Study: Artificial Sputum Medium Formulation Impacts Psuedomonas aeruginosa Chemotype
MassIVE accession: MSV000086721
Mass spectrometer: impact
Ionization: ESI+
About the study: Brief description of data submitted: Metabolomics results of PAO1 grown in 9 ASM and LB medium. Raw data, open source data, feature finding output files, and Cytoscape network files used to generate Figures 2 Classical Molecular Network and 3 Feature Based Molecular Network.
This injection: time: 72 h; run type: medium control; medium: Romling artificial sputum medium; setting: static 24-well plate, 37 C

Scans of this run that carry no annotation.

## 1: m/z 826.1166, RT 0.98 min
188.0713 0.19
189.0728 0.04
205.0974 0.21
206.1012 0.07
622.0284 1.00
623.0325 0.15

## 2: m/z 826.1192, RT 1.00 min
188.0709 0.25
205.0972 0.27
206.1006 0.08
622.0300 1.00
623.0320 0.14
624.0318 0.04

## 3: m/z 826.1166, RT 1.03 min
163.0607 0.04
188.0701 0.22
205.0982 0.30
622.0287 1.00
623.0345 0.11

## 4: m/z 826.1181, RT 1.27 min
188.0706 0.25
205.0970 0.30
622.0285 1.00
623.0314 0.13

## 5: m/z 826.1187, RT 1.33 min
188.0703 0.20
189.0743 0.04
205.0966 0.27
622.0286 1.00
623.0336 0.15

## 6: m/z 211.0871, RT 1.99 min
84.0821 0.11
110.0700 0.09
112.9494 0.04
114.0982 0.04
127.9530 0.04
129.9568 0.05
138.0937 0.04
142.9550 0.04
156.0825 0.05
166.0676 0.04
168.0697 0.51
169.0718 0.08
176.1183 0.08
178.9091 0.04
182.0860 0.06
183.0921 0.39
184.0936 0.07
196.0612 0.27
197.0666 0.08
211.0854 1.00

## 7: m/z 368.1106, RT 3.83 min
70.0674 0.15
84.9585 0.05
101.0722 0.05
139.0741 0.05
144.1075 0.04
147.0215 0.04
185.0103 0.04
208.0254 0.04
224.9523 0.04
230.0171 0.06
266.0510 0.04
268.9247 0.04
289.1362 0.04
300.0686 0.06
328.1218 0.04
350.0996 1.00
351.1048 0.09
357.1186 0.04
366.0927 0.05
368.1078 0.64

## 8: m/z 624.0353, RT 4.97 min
477.9897 0.04
540.0058 0.10
622.0289 1.00

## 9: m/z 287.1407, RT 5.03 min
118.9208 0.05
131.9524 0.09
141.0267 0.05
147.1170 0.08
159.0684 0.11
160.0770 0.06
165.1335 0.07
171.0772 0.05
172.0796 0.08
175.0153 0.41
175.0372 0.06
184.1128 0.12
184.9783 0.05
187.0719 0.05
211.0633 0.05
212.2080 0.05
217.0838 0.05
226.2147 0.05
231.0763 0.05
268.0973 1.00
269.0973 0.21
270.1857 0.21

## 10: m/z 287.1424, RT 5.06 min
146.0646 0.05
147.1233 0.05
159.0694 0.08
175.0154 0.39
176.0187 0.07
184.1131 0.17
212.1052 0.10
231.0758 0.05
268.0965 1.00
269.0990 0.24
270.1014 0.06
270.1846 0.20

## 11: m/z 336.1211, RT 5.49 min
77.0395 0.02
81.0688 0.02
94.0679 0.02
100.1217 0.03
115.9590 0.02
138.0663 0.03
143.0871 0.02
147.0862 0.03
173.1343 0.02
176.9374 0.02
184.0738 0.05
191.1438 0.02
219.0253 0.02
225.1295 0.02
232.0578 0.02
254.0713 0.02
259.0285 0.02
290.0595 0.13
291.0605 0.03
292.0530 0.05
308.0951 0.10
336.1215 1.00

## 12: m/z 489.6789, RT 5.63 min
184.0737 0.06
268.0968 0.26
269.1011 0.07
280.0655 0.05
298.0758 0.07
305.0825 0.16
314.0870 0.20
319.0979 0.36
324.0524 0.05
328.1028 0.32
333.1124 0.88
334.1134 0.09
335.1030 0.06
336.1208 0.05
342.1170 1.00
343.1194 0.08
370.0960 0.05
388.1060 0.07
412.1093 0.05
489.6785 0.12

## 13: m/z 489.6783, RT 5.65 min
268.0973 0.26
269.0989 0.06
280.0661 0.09
298.0759 0.07
305.0807 0.16
314.0870 0.13
319.0961 0.36
328.1012 0.36
333.1122 1.00
334.1175 0.12
335.1107 0.05
342.1172 0.80
343.1198 0.10
370.0962 0.08
489.6802 0.12

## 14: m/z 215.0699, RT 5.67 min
81.0050 0.26
90.9062 0.27
92.9048 0.17
98.9782 0.17
104.0600 0.15
132.9560 0.27
133.9309 0.37
141.0007 0.17
142.9560 0.27
156.8920 0.16
170.0552 0.14
184.1133 0.53
192.9040 0.16
197.1320 0.14
212.1046 1.00

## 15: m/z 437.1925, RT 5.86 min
106.0463 0.03
114.0532 0.02
122.0623 0.02
144.0644 0.02
161.1003 0.02
165.0952 0.02
168.9918 0.02
184.0722 0.26
184.0962 0.02
185.0754 0.02
220.0516 0.02
225.0589 0.02
280.2064 0.02
291.1739 0.02
293.1385 0.02
300.1421 0.02
303.1268 0.02
311.0760 0.02
340.2925 0.02
351.1428 0.02
377.3204 0.02
437.1926 1.00

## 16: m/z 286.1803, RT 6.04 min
121.0366 0.05
132.0450 0.06
156.0840 0.06
158.0593 0.11
159.0679 0.30
160.0755 0.08
162.0544 0.06
171.0690 0.07
172.0757 0.13
175.0169 0.05
182.0957 0.05
184.0757 0.46
185.0806 0.16
186.0894 0.06
188.0698 0.07
198.0894 0.43
199.0981 0.09
212.1057 0.11
226.1238 0.06
240.1385 0.10
268.1688 0.05
286.1799 1.00

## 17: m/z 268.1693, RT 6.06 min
130.0646 0.03
136.0601 0.02
145.0530 0.09
154.0671 0.03
158.0597 0.06
159.0679 0.48
160.0744 0.08
172.0750 0.11
173.0827 0.04
183.0674 0.34
184.0746 0.19
185.0803 0.06
186.0900 0.09
196.0750 0.19
197.0840 0.08
198.0900 0.13
199.0970 0.04
210.0902 0.47
211.0984 0.26
212.1052 0.03
225.1122 0.05
268.1693 1.00

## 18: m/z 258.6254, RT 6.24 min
91.0539 0.09
98.9770 0.46
104.0615 0.09
118.9250 0.15
124.9927 0.10
136.9351 0.28
146.0624 0.20
147.0681 0.18
154.9398 0.09
155.9763 0.08
158.0220 0.11
158.9977 0.18
164.0308 0.11
174.9467 0.11
175.0637 1.00
176.0706 0.20
177.0043 0.13
180.0481 0.08
183.9985 0.13
188.0683 0.10
210.9713 0.11
228.0942 0.08

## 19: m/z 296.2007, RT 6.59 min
104.1071 0.04
112.9904 0.04
159.0686 0.21
168.0804 0.06
172.0753 0.10
184.0757 0.68
185.0827 1.00
186.0879 0.14
296.1997 0.22

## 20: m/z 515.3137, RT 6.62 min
86.0975 0.06
104.1075 0.45
146.9816 0.17
313.2733 0.15
459.2483 1.00
460.2513 0.11
478.3273 0.05

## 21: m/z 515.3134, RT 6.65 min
86.0974 0.09
104.1076 0.50
146.9820 0.16
184.0726 0.04
313.2734 0.23
459.2486 1.00
460.2511 0.13
478.3297 0.07
515.3149 0.05

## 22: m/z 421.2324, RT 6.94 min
96.9230 0.03
118.0640 0.04
120.9740 0.04
124.0828 0.03
132.0815 0.10
141.0893 0.05
146.9813 0.33
147.0593 0.04
181.1079 0.04
184.0732 0.39
203.0427 0.21
210.0770 0.05
221.0549 0.36
228.1558 0.04
253.1534 0.04
294.1499 0.04
321.1451 0.56
322.1480 0.13
367.1976 0.10
371.2593 0.04
392.1322 0.03
421.2335 1.00

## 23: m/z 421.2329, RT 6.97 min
95.0906 0.03
96.0820 0.03
105.0678 0.03
141.0865 0.04
146.9823 0.41
160.1227 0.03
163.0138 0.05
167.0405 0.03
184.0746 0.19
210.0831 0.03
221.0545 0.26
244.1353 0.04
253.1512 0.03
304.2276 0.03
321.1438 0.41
362.2679 0.04
368.1983 0.04
371.2621 0.03
371.7723 0.03
380.2372 0.03
405.4743 0.04
421.2340 1.00

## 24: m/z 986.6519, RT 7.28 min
184.0739 0.04
310.3107 0.07
341.3048 0.73
342.3100 0.14
421.2738 0.08
461.2650 0.13
464.3136 0.24
465.3194 0.07
482.3242 1.00
483.3283 0.27
484.3333 0.09
504.3070 0.49
505.3098 0.14

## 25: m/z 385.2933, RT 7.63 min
71.0878 0.03
83.0869 0.03
104.1081 0.03
123.0435 0.03
125.0017 0.03
160.0889 0.03
181.0065 0.03
184.0755 0.11
184.8905 0.03
192.0656 0.03
193.0837 0.03
210.0262 0.03
235.9379 0.03
237.9880 0.03
242.1517 0.03
244.0540 0.03
247.0246 0.03
312.1876 0.03
326.3304 0.03
338.3453 0.09
339.3611 0.04
385.2937 1.00

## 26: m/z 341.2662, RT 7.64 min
81.0689 0.09
121.0989 0.07
129.0683 0.07
183.1434 0.05
184.0729 0.05
187.1319 0.05
210.0784 0.13
211.0881 0.06
219.1722 0.06
230.1604 0.05
240.2337 0.06
261.1690 0.06
264.2694 0.06
282.2748 0.09
297.3638 0.05
341.2682 1.00

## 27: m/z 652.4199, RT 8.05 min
97.1038 0.04
125.0939 0.07
171.1005 0.12
184.0730 1.00
185.0778 0.10
511.4001 0.39
512.4049 0.11
650.4397 0.08

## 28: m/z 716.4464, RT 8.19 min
86.0979 0.08
123.1166 0.04
146.9828 0.08
175.1485 0.05
184.0736 0.26
239.2370 0.09
263.2382 0.07
306.2763 0.04
313.2730 0.05
533.3818 0.37
534.3875 0.11
575.5037 1.00
576.5078 0.44
577.5153 0.10
657.3745 0.36
658.3773 0.14
716.4521 0.34

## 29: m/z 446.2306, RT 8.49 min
134.0082 0.02
135.1206 0.02
139.1114 0.02
164.0591 0.02
182.0818 0.02
184.0772 0.13
224.1526 0.02
305.1048 0.02
307.0185 0.02
307.0831 0.22
308.1041 0.05
320.0920 0.07
325.1029 0.02
333.2260 0.02
334.1071 0.13
335.1125 0.24
336.1149 0.11
337.1226 0.02
355.1877 0.02
408.2027 0.02
411.7183 0.03
446.2304 1.00

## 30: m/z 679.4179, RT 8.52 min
125.0013 0.04
184.0729 1.00
185.0763 0.04
325.2126 0.05
679.4174 0.97

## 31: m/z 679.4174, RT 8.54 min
184.0729 0.83
185.0755 0.08
325.2104 0.06
679.4174 1.00

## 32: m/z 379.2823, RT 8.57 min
120.0776 0.25
121.1023 0.27
122.1038 0.24
125.0214 0.21
142.9407 0.63
152.1484 0.26
158.0635 0.21
159.0667 0.23
171.1369 0.21
172.0744 0.93
172.1208 0.22
184.0734 0.34
186.0919 0.28
214.1227 0.28
237.1098 0.22
256.2036 0.26
282.1808 0.21
283.2395 0.25
298.1979 0.21
318.2407 0.40
321.2086 0.43
379.2829 1.00

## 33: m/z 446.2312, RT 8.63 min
86.0955 0.01
114.0699 0.02
125.0018 0.01
148.0788 0.01
184.0724 0.03
188.0656 0.01
238.1141 0.01
301.1822 0.01
307.0828 0.08
308.0959 0.02
309.2875 0.01
315.1987 0.01
320.0850 0.02
321.0907 0.01
334.1032 0.04
335.1156 0.16
336.1230 0.03
349.2404 0.01
378.2388 0.01
418.2039 0.02
419.2135 0.02
446.2294 1.00

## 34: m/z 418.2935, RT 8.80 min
109.1060 0.06
120.0910 0.06
123.0350 0.05
123.1152 0.05
124.9982 0.06
133.0659 0.07
133.1022 0.06
146.9829 0.06
149.0937 0.05
151.1113 0.06
164.1094 0.08
181.0998 0.06
199.1442 0.05
210.0800 0.12
221.0544 0.05
306.1668 0.13
321.1491 0.13
339.1868 0.05
418.2966 1.00

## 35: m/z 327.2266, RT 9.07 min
99.0456 0.15
112.0762 0.14
129.0738 0.15
165.0528 0.12
177.1240 0.13
186.2232 0.77
202.9862 0.12
235.1264 0.13
268.2650 0.25
284.2978 0.23
293.0796 0.15
327.2259 1.00

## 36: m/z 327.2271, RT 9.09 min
84.0902 0.39
86.0977 0.57
95.0851 0.30
98.9862 0.25
102.0973 0.52
110.1066 0.30
123.1185 0.32
163.0374 0.50
163.1514 0.27
186.1944 0.29
186.2210 1.00
187.2270 0.30
196.0636 0.32
204.0978 0.34
223.2039 0.27
229.1033 0.36
243.1281 0.27
248.2557 0.37
284.2961 0.30
285.2947 0.26
325.3160 0.28
327.2298 0.89

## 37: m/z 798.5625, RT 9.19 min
146.9818 0.09
184.0731 1.00
615.4999 0.20
616.4990 0.06
739.4899 0.12
740.4956 0.07
780.5592 0.05
798.5628 0.25

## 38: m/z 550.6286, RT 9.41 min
134.0685 0.01
136.0628 0.01
184.0746 0.04
185.0791 0.02
251.1376 0.01
254.0664 0.01
264.2705 0.04
278.2831 0.01
280.1624 0.02
283.1495 0.01
342.3082 0.01
363.1774 0.01
375.1555 0.01
376.1718 0.01
424.2707 0.01
439.2305 0.03
491.3330 0.02
495.2798 0.01
509.2804 0.01
511.2953 0.02
534.5248 0.02
550.6290 1.00

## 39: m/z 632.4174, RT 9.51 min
153.0939 0.04
165.0963 0.05
211.0990 0.06
234.1446 0.05
244.1329 0.05
260.1283 0.05
265.1095 0.03
266.1380 0.11
288.1250 0.05
290.1412 0.11
293.1750 0.20
308.1473 0.14
336.2202 0.04
435.3484 0.03
460.2624 0.09
520.2903 0.04
551.3600 0.05
570.3815 0.05
572.3959 0.17
573.3982 0.10
630.4030 0.10
632.4142 1.00

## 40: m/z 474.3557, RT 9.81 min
125.0634 0.01
147.1187 0.01
153.0562 0.02
153.0721 0.01
184.0714 0.01
250.1058 0.01
251.0493 0.05
252.0494 0.02
305.1256 0.02
307.1095 0.09
308.1135 0.01
361.1969 0.02
362.2308 0.22
363.1743 0.13
363.2354 0.05
364.1807 0.02
364.2436 0.02
401.3481 0.02
419.2366 0.03
429.2209 0.01
472.4249 0.01
474.3553 1.00

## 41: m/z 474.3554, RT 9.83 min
83.0869 0.01
105.0692 0.01
127.1102 0.01
197.0768 0.02
250.1046 0.04
251.0470 0.09
252.0577 0.01
255.1212 0.01
305.1308 0.03
306.1338 0.02
307.1118 0.09
308.1132 0.02
361.1934 0.09
362.1981 0.07
362.2311 0.12
363.1739 0.12
363.2362 0.07
364.6699 0.01
365.1808 0.01
417.2554 0.02
419.2397 0.02
474.3538 1.00

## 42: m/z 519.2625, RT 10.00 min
123.0836 0.02
155.0695 0.02
160.0771 0.02
182.1839 0.02
183.0804 0.05
183.1480 0.02
197.0726 0.02
214.1532 0.02
215.1310 0.02
221.1088 0.02
234.1567 0.02
242.1497 0.02
255.1263 0.02
389.3696 0.02
409.2724 0.02
420.2386 0.03
461.2485 0.02
517.2402 0.03
517.3740 0.06
517.4287 0.05
517.4651 0.02
519.2625 1.00

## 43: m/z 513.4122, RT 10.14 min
153.0878 0.02
179.0337 0.03
187.1513 0.02
194.1879 0.02
196.9993 0.02
213.0830 0.02
251.0514 0.03
258.1461 0.04
275.2341 0.02
307.1098 0.05
313.0757 0.02
363.0667 0.02
363.1721 0.11
393.1494 0.02
419.2368 0.03
431.3239 0.02
453.2968 0.02
473.2809 0.02
507.8664 0.02
511.3643 0.04
511.3998 0.13
513.4113 1.00

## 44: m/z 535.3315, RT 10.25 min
251.0471 0.18
282.2804 0.13
299.3086 0.04
307.1097 0.40
308.1101 0.08
363.1715 1.00
364.1761 0.19
419.2352 0.35
420.2423 0.09
441.2164 0.06
475.3006 0.06
476.3022 0.05
497.2790 0.49
498.2856 0.08

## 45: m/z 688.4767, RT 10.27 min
215.1250 0.06
216.1383 0.02
233.0794 0.01
234.1439 0.02
244.1358 0.03
251.0925 0.06
262.1455 0.07
280.1521 0.03
290.1478 0.02
308.1504 0.16
310.1575 0.01
464.2221 0.02
516.3260 0.10
517.3354 0.02
574.3420 0.02
576.3502 0.05
626.4379 0.02
628.4565 0.13
629.4589 0.05
632.4404 0.02
686.4631 0.13
688.4762 1.00

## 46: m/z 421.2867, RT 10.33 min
133.0914 0.05
146.9820 0.08
149.0245 0.12
238.0767 0.05
251.0828 1.00
252.0830 0.30
265.0978 0.07
292.1554 0.05
308.1525 0.17
309.1624 0.16
321.1620 0.30
322.1660 0.07
350.2007 0.19
351.2072 0.07
403.2857 0.07
404.1763 0.04
419.2761 0.04
421.2864 0.32

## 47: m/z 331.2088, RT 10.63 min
85.1052 0.08
99.0455 0.05
121.0885 0.06
123.0962 0.04
159.0667 0.06
179.1369 0.04
241.2757 0.05
256.2065 0.05
300.0140 0.06
329.2323 0.07
329.2837 0.04
331.2103 1.00

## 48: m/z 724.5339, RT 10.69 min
109.1010 0.02
115.1192 0.03
166.1250 0.03
184.1328 0.02
192.1409 0.02
229.1422 0.02
240.1595 0.12
290.1393 0.02
336.1505 0.02
383.2426 0.02
452.3434 0.03
467.3745 0.06
468.2991 0.03
478.3855 0.02
496.4026 0.02
552.4252 0.03
663.4515 0.03
685.4417 0.10
706.5283 0.03
707.5267 0.02
722.5221 0.02
724.5342 1.00

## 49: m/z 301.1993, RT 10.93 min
91.0555 0.04
102.0529 0.04
137.0988 0.07
152.0243 0.05
166.0859 0.04
197.0811 0.06
240.2338 0.08
255.1567 0.07
283.8443 0.05
301.1989 1.00

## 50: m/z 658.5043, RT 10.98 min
179.0779 0.02
182.1922 0.02
189.0600 0.02
225.0757 0.04
225.1129 0.02
243.0908 0.02
265.1400 0.03
279.1557 0.02
306.2413 0.02
377.1910 0.02
426.1826 0.02
495.2724 0.03
497.4010 0.02
501.3790 0.02
544.3557 0.04
546.3794 0.14
546.4202 0.02
547.3815 0.12
549.3447 0.04
601.4352 0.04
656.4922 0.14
658.5015 1.00

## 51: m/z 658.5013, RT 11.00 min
182.1909 0.02
225.0770 0.05
227.0895 0.01
239.2354 0.02
243.0870 0.03
272.1925 0.01
278.1358 0.01
322.1263 0.02
352.1796 0.01
379.2155 0.01
432.2396 0.02
434.2475 0.03
435.2261 0.02
435.2621 0.02
481.0428 0.01
489.3477 0.02
495.3141 0.02
546.3746 0.15
547.3818 0.08
601.4482 0.02
656.4960 0.07
658.5025 1.00

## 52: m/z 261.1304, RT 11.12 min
83.0870 0.15
111.0831 0.29
147.0744 0.30
161.0520 0.25
175.0618 1.00

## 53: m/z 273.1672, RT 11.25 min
136.0883 0.06
141.0732 0.11
142.1245 0.06
145.1112 0.07
163.1124 0.05
172.0731 0.09
183.0621 0.06
230.1385 0.10
273.1666 1.00

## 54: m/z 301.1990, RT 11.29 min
91.0553 0.06
101.0595 0.09
186.0909 0.07
197.0855 0.06
205.1964 0.07
240.2286 0.08
255.1562 0.06
259.0815 0.08
284.1939 0.06
301.1997 1.00

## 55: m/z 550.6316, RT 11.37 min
137.0597 0.02
142.9381 0.03
153.0512 0.02
163.0686 0.02
181.0763 0.03
195.0947 0.02
228.1463 0.02
235.1335 0.04
237.1410 0.02
251.1278 0.02
286.1806 0.06
288.2004 0.04
289.1680 0.03
289.1999 0.05
291.1391 0.02
298.3446 0.03
305.2092 0.02
326.3104 0.02
410.3879 0.02
475.4516 0.02
548.8513 0.02
550.6287 1.00

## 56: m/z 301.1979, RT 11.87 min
115.0551 0.06
160.1241 0.07
202.0555 0.05
212.2374 0.10
216.1590 0.07
240.2280 0.10
243.1568 0.06
255.1570 0.13
299.3553 0.15
301.1978 1.00

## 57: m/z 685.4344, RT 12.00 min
425.0003 0.01
685.4345 1.00

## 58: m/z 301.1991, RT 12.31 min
117.0737 0.04
129.0790 0.04
255.1562 0.06
301.1982 1.00

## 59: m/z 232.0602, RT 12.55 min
83.0609 0.05
134.0989 0.04
136.0644 0.04
144.9942 0.19
145.9951 0.06
149.0723 0.05
152.9920 0.04
174.1067 0.04
190.1036 0.03
232.0596 1.00

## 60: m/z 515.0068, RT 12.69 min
104.9924 0.59
186.9943 1.00
187.9988 0.05
268.9972 0.49
270.0021 0.05

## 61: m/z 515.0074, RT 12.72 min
104.9929 0.59
186.9946 1.00
268.9982 0.53

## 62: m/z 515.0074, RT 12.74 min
104.9928 0.66
186.9947 1.00
187.9981 0.04
268.9980 0.43

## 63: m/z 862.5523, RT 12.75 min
86.0976 0.05
146.9818 0.31
575.5056 0.07
597.4858 0.24
598.4891 0.10
721.4763 0.31
722.4811 0.15
723.4861 0.04
780.5505 1.00
781.5542 0.48
782.5603 0.11
